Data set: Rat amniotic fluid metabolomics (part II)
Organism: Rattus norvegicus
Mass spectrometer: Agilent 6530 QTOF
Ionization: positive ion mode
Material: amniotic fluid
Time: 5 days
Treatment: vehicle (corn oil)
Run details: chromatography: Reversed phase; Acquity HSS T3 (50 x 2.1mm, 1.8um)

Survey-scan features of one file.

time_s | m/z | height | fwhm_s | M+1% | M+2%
1523 | 708.512 | 3.8e4 | 5 | 47 | 13
1523 | 392.231 | 1.5e4 | 4 | - | -
1527 | 784.583 | 6.1e4 | 5 | 49 | -
1527 | 400.777 | 2.6e4 | 7 | 48 | -
1527 | 763.601 | 1.5e4 | 7 | 31 | 9
1527 | 762.601 | 3.4e4 | 6 | 44 | 14
1529 | 589.480 | 2.6e4 | 5 | 37 | 11
1532 | 663.495 | 2.4e4 | 5 | 44 | 13
1538 | 788.617 | 5.4e4 | 6 | 47 | 14
1538 | 413.786 | 3.3e4 | 7 | 52 | -
1538 | 810.599 | 1.1e5 | 7 | 51 | -
1540 | 639.497 | 9.3e4 | 6 | 40 | 10
1542 | 833.651 | 9.3e4 | 5 | 51 | 15
1542 | 425.311 | 4.2e4 | 7 | 51 | -
1542 | 812.664 | 2.5e4 | 5 | 24 | 7
1546 | 689.512 | 5.8e4 | 5 | 44 | 11
1547 | 615.497 | 8.8e4 | 5 | 40 | 10
1554 | 665.514 | 8.4e4 | 6 | 43 | 12
1556 | 806.649 | 2.0e4 | 6 | 56 | 20
1561 | 641.513 | 7.6e4 | 6 | 43 | 10
1565 | 832.666 | 3.8e4 | 6 | 53 | 18
1567 | 903.742 | 2.8e4 | 46 | 61 | -
1569 | 665.513 | 2.1e4 | 7 | 48 | 13
1573 | 905.756 | 3.4e4 | 46 | 58 | -
1578 | 591.497 | 4.5e4 | 6 | 38 | 9
1582 | 413.312 | 2.7e4 | 7 | 55 | -
1582 | 787.669 | 2.2e4 | 8 | 57 | 16
1582 | 809.652 | 2.0e4 | 6 | 50 | 16
1584 | 641.513 | 1.9e4 | 6 | - | -
1585 | 691.528 | 1.6e4 | 6 | 48 | 14
1589 | 835.668 | 1.5e5 | 6 | 52 | 15
1589 | 813.684 | 5.2e4 | 7 | 54 | 16
1589 | 426.320 | 4.9e4 | 9 | 54 | -
1592 | 668.595 | 2.7e4 | 5 | 49 | 14
1594 | 617.512 | 1.3e5 | 6 | 41 | 9
1596 | 667.527 | 1.6e4 | 11 | - | -
1612 | 643.529 | 7.9e4 | 7 | 41 | 11
1614 | 667.528 | 9.7e4 | 7 | 44 | 12
1632 | 834.679 | 1.5e4 | 7 | 56 | 18
1652 | 670.611 | 5.0e4 | 7 | 54 | 14
1666 | 619.527 | 1.5e4 | 8 | 42 | 10
1668 | 427.327 | 1.7e4 | 12 | 20 | -
1688 | 645.543 | 1.6e4 | 9 | 48 | 14
1697 | 879.742 | 1.0e5 | 87 | 60 | 19
1730 | 853.726 | 1.8e4 | 74 | - | -
1754 | 672.626 | 3.1e4 | 9 | 45 | 12
